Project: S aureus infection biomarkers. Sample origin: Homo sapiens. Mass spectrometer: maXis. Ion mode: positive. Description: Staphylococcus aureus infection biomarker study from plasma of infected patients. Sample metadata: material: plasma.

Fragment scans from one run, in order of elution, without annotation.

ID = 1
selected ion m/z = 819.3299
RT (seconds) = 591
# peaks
103.0229, 42; 124.9957, 29;
145.0706, 44; 147.0518, 30;
177.1123, 32; 184.0724, 1000;
185.0716, 64; 189.0911, 57;
225.0423, 39; 299.0605, 30;
648.4865, 31; 815.4756, 27;
816.5848, 29; 819.3310, 872

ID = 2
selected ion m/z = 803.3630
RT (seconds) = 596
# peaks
95.0882, 46; 103.0203, 56;
145.0633, 72; 146.9776, 91;
147.0465, 188; 148.0466, 83;
184.0720, 1000; 185.0752, 48;
189.0962, 102; 191.0706, 113;
193.0770, 41; 225.0436, 82;
360.0240, 62; 481.2646, 47;
599.5060, 69; 621.4841, 494;
622.4858, 170; 623.4876, 61;
637.5259, 47; 745.4673, 292;
746.4852, 120; 747.4957, 47;
803.3619, 245

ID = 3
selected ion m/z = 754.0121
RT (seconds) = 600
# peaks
133.0708, 55; 146.9826, 232;
147.0452, 157; 184.0735, 1000;
185.0775, 97; 191.0764, 91;
251.0604, 58; 361.2747, 82;
391.1865, 64; 437.2172, 74;
525.3020, 54; 571.4588, 104;
572.4818, 53; 692.4880, 77;
695.4513, 77

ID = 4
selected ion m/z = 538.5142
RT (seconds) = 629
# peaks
95.0728, 31; 223.0960, 35;
236.2386, 64; 252.2694, 129;
256.2669, 48; 264.2668, 1000;
265.2701, 194; 266.2778, 40;
281.2949, 49; 282.2780, 362;
283.2807, 94; 299.2986, 25;
520.5062, 32

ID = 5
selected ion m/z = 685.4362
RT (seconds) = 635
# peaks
685.4329, 1000

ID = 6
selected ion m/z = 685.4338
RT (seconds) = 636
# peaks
685.2977, 15; 685.4354, 1000

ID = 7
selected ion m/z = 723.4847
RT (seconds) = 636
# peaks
383.1357, 22; 439.1995, 82;
440.1978, 40; 495.2636, 363;
496.2697, 188; 497.2785, 30;
551.3277, 443; 552.3268, 176;
554.3422, 20; 607.3854, 385;
608.3242, 22; 608.3942, 202;
609.3751, 21; 663.4469, 169;
664.4551, 84; 685.4345, 1000;
686.4396, 165

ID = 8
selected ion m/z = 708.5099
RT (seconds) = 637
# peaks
383.1366, 46; 439.2004, 164;
440.2013, 93; 495.1660, 46;
495.2658, 1000; 496.2653, 267;
497.2756, 72; 551.1509, 22;
551.3287, 997; 552.2529, 22;
552.3284, 333; 553.3345, 58;
554.3464, 26; 607.3927, 633;
608.2887, 22; 608.3268, 21;
608.3885, 300; 609.3914, 65;
639.4698, 21; 639.5087, 60;
663.4525, 452; 664.4536, 291;
665.4587, 50; 708.5143, 33

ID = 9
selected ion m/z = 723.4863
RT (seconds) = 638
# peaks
383.1492, 23; 439.1995, 119;
495.2650, 512; 496.2672, 180;
497.2690, 49; 551.2304, 29;
551.3255, 574; 552.3290, 256;
553.3372, 28; 607.3889, 478;
608.3923, 183; 609.4016, 31;
663.4536, 186; 664.4532, 100;
665.4623, 40; 685.4331, 1000;
686.4362, 203

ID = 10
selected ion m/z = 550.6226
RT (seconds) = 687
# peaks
135.0079, 31; 238.1267, 31;
298.3361, 71; 550.6270, 1000

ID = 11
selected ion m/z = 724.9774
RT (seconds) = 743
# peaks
540.9973, 29; 561.0142, 25;
562.0130, 39; 582.0228, 116;
583.0174, 20; 601.9296, 32;
602.0262, 70; 637.9639, 23;
639.9562, 27; 661.9545, 32;
663.9501, 42; 665.9313, 22;
681.9631, 154; 682.9596, 20;
683.9545, 246; 684.9438, 40;
685.9496, 101; 701.9659, 1000;
702.9601, 136; 703.8152, 27;
703.9647, 392; 704.9694, 52;
711.9567, 236; 712.9608, 37;
713.9595, 93; 724.9820, 62
